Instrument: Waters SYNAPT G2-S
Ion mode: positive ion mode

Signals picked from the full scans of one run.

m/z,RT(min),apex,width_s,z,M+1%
135.117,4.07,5.0e3,5,-,-
392.228,4.07,4.6e3,5,1,25
264.121,4.07,3.3e3,4,-,-
325.176,4.07,2.6e3,5,-,-
265.143,4.07,2.5e3,6,-,-
177.128,4.07,2.1e3,5,-,-
459.153,4.07,1.6e3,5,-,-
463.086,4.07,1.6e3,6,-,-
375.200,4.07,1.3e3,4,-,-
295.188,4.07,1.1e3,5,-,-
224.128,4.07,1.1e3,5,-,-
149.133,4.07,1.0e3,5,-,-
381.150,4.07,1.0e3,5,-,-
133.102,4.07,8.4e2,5,-,-
107.086,4.07,8.0e2,6,-,-
139.076,4.07,7.9e2,5,-,-
213.148,4.07,7.8e2,5,-,-
159.117,4.07,7.7e2,5,-,-
381.211,4.07,7.5e2,5,-,-
295.152,4.07,7.5e2,5,-,-
166.086,4.07,7.2e2,6,-,-
309.168,4.07,7.0e2,7,-,-
125.060,4.07,5.7e2,6,-,-
118.066,4.07,5.5e2,5,-,-
223.170,4.07,5.4e2,8,-,-
581.273,4.07,5.1e2,4,-,-
180.088,4.07,4.7e2,5,-,-
357.191,4.07,4.4e2,5,-,-
299.127,4.07,3.9e2,6,-,-
349.126,4.08,2.6e3,4,-,-
444.222,4.08,1.6e3,3,-,-
449.177,4.08,1.5e3,3,-,-
149.098,4.08,9.2e2,9,-,-
223.095,4.08,7.9e2,6,-,-
258.171,4.08,6.9e2,3,-,-
247.133,4.08,6.8e2,6,-,-
121.102,4.08,6.3e2,7,-,-
465.149,4.08,5.7e2,4,-,-
253.142,4.08,5.2e2,5,-,-
413.265,4.08,4.9e2,11,-,-
235.131,4.08,4.3e2,9,-,-
165.055,4.10,3.6e3,4,-,-
207.065,4.10,2.6e3,6,-,-
165.091,4.10,1.0e3,6,-,-
239.060,4.10,9.3e2,4,-,-
297.168,4.10,7.8e2,4,-,-
137.096,4.10,7.6e2,6,-,-
425.213,4.10,6.5e2,4,-,-
267.121,4.10,6.3e2,7,-,-
151.076,4.10,5.4e2,5,-,-
132.081,4.10,5.0e2,4,-,-
178.087,4.10,4.4e2,5,-,-
163.113,4.10,4.4e2,9,-,-
426.179,4.10,4.3e2,5,-,-
179.072,4.10,3.9e2,4,-,-
347.113,4.12,8.9e2,5,-,-
459.092,4.14,2.3e3,4,-,-
309.087,4.14,1.8e3,5,-,-
485.119,4.14,1.5e3,6,1,25
283.060,4.14,1.0e3,4,-,-
270.170,4.14,8.7e2,4,-,-
252.159,4.14,8.0e2,9,-,-
281.173,4.14,4.8e2,6,-,-
261.113,4.15,1.5e3,5,-,-
196.145,4.15,1.5e3,4,-,-
243.101,4.15,1.1e3,4,-,-
177.164,4.15,7.4e2,4,-,-
411.199,4.15,6.2e2,5,-,-
195.101,4.15,5.0e2,5,-,-
229.122,4.17,2.1e3,5,-,-
231.077,4.17,1.8e3,6,-,-
308.147,4.17,9.1e2,4,-,-
411.159,4.17,4.7e2,10,-,-
325.151,4.19,2.7e3,5,1,17
240.159,4.19,1.7e3,5,-,-
280.152,4.19,6.3e2,5,-,-
233.079,4.20,1.7e3,6,-,-
385.183,4.20,1.2e3,8,1,18
102.013,4.20,9.0e2,34,-,-
258.170,4.20,4.9e2,7,-,-
193.125,4.20,4.2e2,8,-,-
194.117,4.20,4.1e2,23,-,-
268.154,4.22,1.2e3,6,-,-
151.112,4.22,7.5e2,5,-,-
147.117,4.22,6.5e2,6,-,-
250.145,4.22,5.2e2,5,-,-
251.162,4.26,3.5e3,7,1,20
175.149,4.26,4.2e2,23,-,-
152.107,4.27,4.1e2,5,-,-
171.150,4.27,3.9e2,25,-,-
485.191,4.29,2.1e3,5,-,-
133.101,4.29,1.0e3,8,-,-
240.102,4.29,9.4e2,5,-,-
131.086,4.29,6.8e2,7,-,-
793.941,4.29,4.0e2,6,-,-
191.143,4.31,3.6e3,7,1,15
407.167,4.31,3.5e3,7,1,20
173.133,4.31,1.3e3,8,-,-
423.135,4.31,6.0e2,9,-,-
109.065,4.31,5.4e2,7,-,-
